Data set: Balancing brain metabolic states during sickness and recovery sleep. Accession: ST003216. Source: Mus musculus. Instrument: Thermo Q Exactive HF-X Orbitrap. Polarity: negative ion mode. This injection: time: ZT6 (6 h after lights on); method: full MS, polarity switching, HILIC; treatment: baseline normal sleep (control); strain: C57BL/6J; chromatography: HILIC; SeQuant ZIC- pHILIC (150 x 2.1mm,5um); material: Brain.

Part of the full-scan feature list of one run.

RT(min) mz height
6.91 242.1033 2.7e5
6.91 287.9114 2.3e5
6.91 166.0510 2.1e5
6.91 233.9242 2.0e5
6.91 315.9047 1.4e5
6.93 288.9088 7.3e5
6.93 259.9205 2.2e5
6.93 195.8107 2.2e5
6.93 107.0362 2.0e5
6.93 96.9725 2.0e5
6.93 199.8049 1.6e5
6.95 258.9209 1.4e6
6.95 102.0559 6.9e5
6.95 156.9460 4.0e5
6.95 108.9018 3.2e5
6.95 134.8969 1.6e5
6.95 333.9155 1.5e5
6.97 196.0647 3.2e6
6.97 330.9187 1.8e6
6.97 286.9118 1.8e6
6.97 312.9082 1.6e6
6.97 232.9245 1.2e6
6.97 198.9542 6.2e5
6.97 276.9314 6.2e5
6.97 94.9902 5.2e5
6.97 122.9964 4.0e5
6.97 139.0164 3.4e5
6.97 110.8989 2.5e5
6.97 275.9351 2.1e5
6.97 100.9709 1.5e5
6.97 260.9176 1.5e5
6.98 92.9279 1.6e6
6.98 174.9565 1.5e6
6.98 169.0981 1.2e6
6.98 209.9340 1.1e6
6.98 78.9590 6.9e5
6.98 217.0297 6.5e5
6.98 70.9460 6.4e5
6.98 188.0927 5.4e5
6.98 252.9415 4.8e5
6.98 132.9001 4.4e5
6.98 329.9224 4.3e5
6.98 311.9119 4.2e5
6.98 257.9246 3.3e5
6.98 162.8423 3.0e5
6.98 123.9803 2.9e5
6.98 164.8394 2.8e5
6.98 304.0157 2.8e5
6.98 306.0127 2.3e5
6.98 234.9310 2.1e5
6.98 98.9584 1.8e5
6.98 205.0748 1.5e5
6.98 74.9401 1.4e5
6.98 289.9084 1.4e5
6.98 136.8630 1.4e5
7.00 215.0327 1.7e6
7.00 94.9250 1.3e6
7.00 72.9430 5.9e5
7.00 132.9462 2.6e5
7.00 197.9578 1.7e5
7.00 254.9385 1.7e5
7.00 251.9450 1.4e5
7.02 130.9571 2.0e6
7.02 135.8946 9.9e5
7.02 132.9542 8.2e5
7.02 178.0542 5.9e5
7.04 84.0090 1.2e6
7.04 95.9801 8.9e5
7.04 215.0560 1.5e5
7.08 121.0294 3.7e6
7.10 93.0345 3.8e6
7.10 224.0128 1.5e5
7.12 143.1076 3.3e6
7.12 84.0090 1.2e6
7.12 115.0399 8.6e5
7.12 123.9019 3.4e5
7.17 112.9855 5.9e5
7.19 138.0195 3.7e6
7.19 129.0920 2.4e6
7.19 333.0955 6.8e5
7.19 123.0214 3.7e5
7.19 296.0504 1.4e5
7.21 76.9700 8.6e5
7.23 136.8915 2.2e6
7.23 208.9345 1.4e6
7.23 107.0362 1.2e6
7.23 246.0571 9.0e5
7.23 106.0409 8.4e5
7.23 102.0559 7.6e5
7.23 196.0647 6.5e5
7.23 132.0566 5.5e5
7.23 109.0406 3.4e5
7.23 248.0541 3.4e5
7.27 95.9801 1.0e6
7.27 96.9773 7.0e5
7.27 156.9459 4.3e5
7.29 229.0482 1.5e5
7.32 129.0920 2.4e6
7.32 135.0298 2.0e5
7.34 93.0345 3.7e6
7.34 377.1420 3.9e5
7.34 94.9877 1.9e5
7.36 120.0697 3.8e6
7.36 138.0195 3.5e6
7.36 156.9460 4.9e5
7.38 172.9578 3.1e6
7.38 294.0350 2.3e5
7.40 76.9700 8.0e5
7.40 96.9847 1.7e5
7.42 112.9855 6.6e5
7.42 134.8946 3.6e5
7.44 129.0920 2.5e6
7.44 95.9801 1.0e6
7.44 250.9449 5.5e5
7.46 172.9674 5.3e5
7.48 194.9396 1.7e5
7.49 206.0467 2.4e5
7.49 94.9734 1.6e5
7.51 76.9700 8.6e5
7.51 470.0088 1.8e5
7.51 355.0978 1.4e5
7.51 250.0366 1.4e5
7.53 366.0349 1.4e5
7.55 197.0219 1.9e6
7.55 408.1096 1.9e5
7.57 95.9801 9.7e5
7.57 370.9870 2.6e5
7.59 172.9578 3.7e6
7.59 89.0244 9.9e5
7.59 115.0400 8.5e5
7.61 174.9565 2.3e6
7.61 106.0409 5.9e5
7.63 156.9460 5.9e5
7.63 196.9025 1.6e5
7.65 84.0090 1.4e6
7.65 107.0362 2.7e5
7.65 210.9315 2.4e5
7.70 204.0551 4.4e5
7.70 166.0511 2.5e5
7.72 401.1814 2.3e6
7.72 364.0590 1.8e6
7.72 393.1611 1.6e6
7.72 356.0384 1.2e6
7.72 123.0215 3.5e5
7.72 139.0164 3.4e5
7.72 387.1357 2.9e5
7.72 181.0698 2.3e5
7.72 308.0573 2.1e5
7.72 244.1189 2.0e5
7.72 172.0702 1.8e5
7.72 411.1302 1.8e5
7.72 235.9535 1.5e5
7.74 189.0904 9.3e5
7.74 208.9344 5.4e5
7.74 180.0665 3.3e5
7.74 196.0647 2.5e5
7.74 107.0361 2.1e5
7.74 210.9315 2.1e5
7.74 202.9628 1.5e5
7.76 212.0756 6.7e5
7.78 138.0195 3.6e6
7.78 335.0982 2.2e5
7.78 365.0582 1.6e5
7.80 172.9578 3.0e6
7.80 180.0067 1.4e5
7.83 151.0399 6.9e5
7.83 170.0524 4.8e5
7.85 217.0035 3.5e5
7.87 140.0716 2.2e5
7.89 250.9448 5.3e5
7.91 94.9900 6.2e5
7.91 94.9880 1.9e5
7.93 272.8831 1.3e6
7.93 117.9285 6.0e5
7.93 208.9345 5.0e5
7.93 107.0362 2.5e5
7.93 210.9315 1.7e5
7.95 118.9267 1.4e5
7.97 143.1076 3.4e6
7.97 201.9577 2.3e5
7.97 234.9137 1.8e5
7.99 166.9935 1.1e6
7.99 179.0559 1.6e5
8.01 128.0352 1.7e6
8.01 206.0467 2.9e5
8.01 310.9115 1.4e5
8.02 361.0070 2.4e5
8.02 250.0365 1.9e5
8.02 355.0978 1.5e5
8.04 102.0559 7.5e5
8.04 78.9590 5.9e5
8.06 138.0195 3.5e6
8.06 377.1420 3.3e5
8.12 195.0508 3.5e5
8.14 139.0164 1.7e5
8.16 252.9242 2.7e5
8.16 310.9019 2.5e5
8.23 138.0195 3.6e6
8.23 317.0793 1.5e5
8.23 173.0453 1.5e5
8.25 78.9590 7.0e5
8.25 366.0349 1.5e5
8.27 94.9901 5.2e5
8.27 106.0409 4.6e5
8.29 348.8638 2.4e5
8.31 328.8553 4.0e5
8.31 346.8658 1.9e5
8.33 172.9007 1.7e6
8.33 174.8987 1.7e6
8.35 252.8760 6.3e5
8.35 250.8781 6.3e5
8.35 330.8532 3.8e5
8.36 166.0511 1.6e5
8.36 312.1048 1.4e5
8.38 297.0263 1.1e6
8.40 122.0579 2.7e5
8.40 334.1490 1.9e5
8.42 156.9460 9.9e5
8.42 305.0122 1.9e5
8.42 149.0230 1.5e5
8.44 299.0535 2.3e6
8.44 128.9512 4.9e5
8.44 206.9285 3.9e5
8.46 199.0375 3.0e5
8.46 284.9058 2.0e5
8.46 130.9482 1.7e5
8.48 89.0243 1.0e6
8.53 192.9112 3.9e5
8.53 335.0952 1.8e5
8.55 143.1076 3.3e6
8.55 236.9292 3.1e6
8.55 80.9746 1.8e6
8.55 95.9801 1.0e6
8.55 297.9724 3.1e5
8.55 74.9907 2.2e5
8.57 93.0013 8.8e5
8.57 134.9730 1.7e5
8.59 84.0090 1.5e6
8.59 272.8831 1.2e6
8.59 195.9057 1.2e6
8.59 332.9171 1.1e6
8.59 314.9066 7.6e5
8.59 173.9573 4.6e5
8.59 174.9468 4.3e5
8.59 330.9112 2.7e5
8.59 238.9260 2.6e5
8.59 310.9019 2.6e5
8.59 183.9471 2.6e5
8.59 292.8914 2.2e5
8.59 474.8423 2.0e5
8.59 94.9729 2.0e5
8.59 297.8954 1.4e5
8.61 234.9234 1.1e6
8.61 336.8982 9.8e5
8.61 78.9590 9.8e5
8.61 154.9473 8.9e5
8.61 296.8959 8.0e5
8.61 135.9449 7.9e5
8.61 147.0298 5.9e5
8.61 252.9339 5.0e5
8.61 396.8648 3.6e5
8.61 410.8944 2.8e5
8.61 335.9019 2.7e5
8.61 414.8755 2.1e5
8.61 312.9007 1.7e5
8.61 294.8900 1.5e5
8.61 392.8839 1.5e5
8.65 115.0399 9.4e5
8.65 96.9773 6.7e5
8.65 102.0559 5.9e5
8.71 306.0764 1.6e6
8.72 143.1076 3.0e6
8.72 94.9901 3.4e5
8.72 161.0454 3.0e5
8.72 196.9385 3.0e5
8.72 350.8603 2.9e5
8.74 92.0474 1.1e6
8.74 163.0740 8.0e5
8.76 88.0403 5.1e5
8.76 130.0620 2.9e5
8.78 346.0555 3.8e5
8.80 195.9057 8.4e5
8.82 156.9460 1.1e6
8.86 138.0195 3.8e6
8.86 115.0399 8.6e5
8.86 341.1087 6.8e5
8.86 343.9946 5.2e5
8.88 143.1076 3.2e6
8.88 298.9133 1.6e5
8.88 143.9155 1.5e5
8.89 129.0920 2.3e6
8.89 76.9700 6.4e5
8.89 185.0550 1.7e5
8.91 156.9459 1.0e6
8.91 273.8830 2.7e5
8.91 245.0552 1.5e5
8.95 84.0090 1.6e6
8.95 222.9233 1.4e6
8.95 254.9398 5.2e5
8.95 128.9513 2.9e5
8.95 184.9384 2.0e5
8.95 110.9851 2.0e5
8.95 137.9960 1.7e5
8.97 162.9566 1.2e6
8.97 282.8900 3.9e5
8.97 204.9127 3.4e5
8.97 356.9075 2.1e5
8.99 147.0298 8.4e5
8.99 237.9288 3.4e5
8.99 162.0700 1.8e5
9.01 115.0399 8.5e5
9.01 107.0663 5.7e5
9.01 145.0617 4.8e5
9.03 237.0036 1.5e5
9.05 156.9460 1.1e6
9.05 326.0248 3.0e5
9.05 94.9901 2.2e5
9.06 138.0195 3.7e6
9.06 263.0089 1.7e6
9.06 174.0413 9.2e5
9.06 132.0301 5.6e5
9.06 327.1083 2.5e5
9.06 199.0376 2.2e5
9.06 190.0154 1.6e5
9.08 146.0458 1.6e6
9.08 107.0664 1.4e6
9.08 134.0490 1.1e6
9.08 151.0562 9.3e5
9.08 151.0399 7.3e5
9.08 131.0008 3.8e5
9.08 363.1474 1.8e5
9.08 284.9909 1.7e5
9.08 154.0638 1.7e5
9.08 256.0333 1.4e5
9.10 234.0415 5.4e5
9.10 256.0235 3.6e5
9.12 73.0294 2.1e6
9.12 199.1702 9.9e5
9.12 340.9028 6.8e5
9.12 418.8802 1.9e5
9.12 322.8922 1.9e5
9.12 218.9186 1.9e5
9.12 339.9064 1.6e5
9.12 374.8731 1.4e5
9.12 400.8697 1.4e5
9.14 262.9255 5.4e5
9.14 159.9514 3.7e5
9.14 318.9110 2.0e5
9.14 202.9589 1.9e5
9.14 254.8828 1.8e5
9.16 129.0920 2.3e6
9.16 258.8771 7.3e5
9.16 160.9488 2.9e5
9.16 240.8666 1.7e5
9.16 288.9025 1.5e5
9.18 282.8900 3.1e6
9.18 240.9339 4.7e5
9.18 404.8741 2.1e5
9.18 284.8868 2.0e5
9.18 386.8637 1.4e5
9.18 327.8966 1.4e5
9.20 80.9685 6.6e5
9.20 248.9197 5.5e5
9.20 224.9276 2.1e5
9.20 162.9522 1.8e5
9.20 374.0442 1.5e5
9.22 181.8999 8.2e5
9.22 390.8683 5.0e5
9.22 194.8790 4.4e5
9.22 364.8715 4.2e5
9.22 423.0908 4.0e5
9.22 162.8893 3.4e5
9.22 287.8943 3.0e5
9.22 205.9122 2.5e5
9.22 322.8484 2.4e5
9.22 424.8385 2.1e5
9.22 326.8875 2.0e5
9.22 389.8720 1.4e5
9.22 348.8897 1.4e5
9.23 143.1076 3.3e6
9.23 184.9384 3.0e6
9.23 73.0294 2.0e6
9.23 312.8910 7.5e5
9.23 223.9228 6.5e5
9.23 268.8841 5.4e5
9.23 244.9050 5.3e5
9.23 224.9201 4.8e5
9.23 283.8896 3.0e5
9.23 178.9514 2.7e5
9.23 304.9052 2.4e5
9.23 206.9095 1.9e5
9.23 382.8401 1.6e5
9.23 247.9232 1.5e5
9.23 308.8864 1.5e5
9.23 282.8938 1.5e5
9.23 368.8431 1.5e5
9.23 468.8454 1.4e5
9.23 160.9409 1.4e5
9.25 244.9384 3.8e6
9.25 350.8660 3.0e6
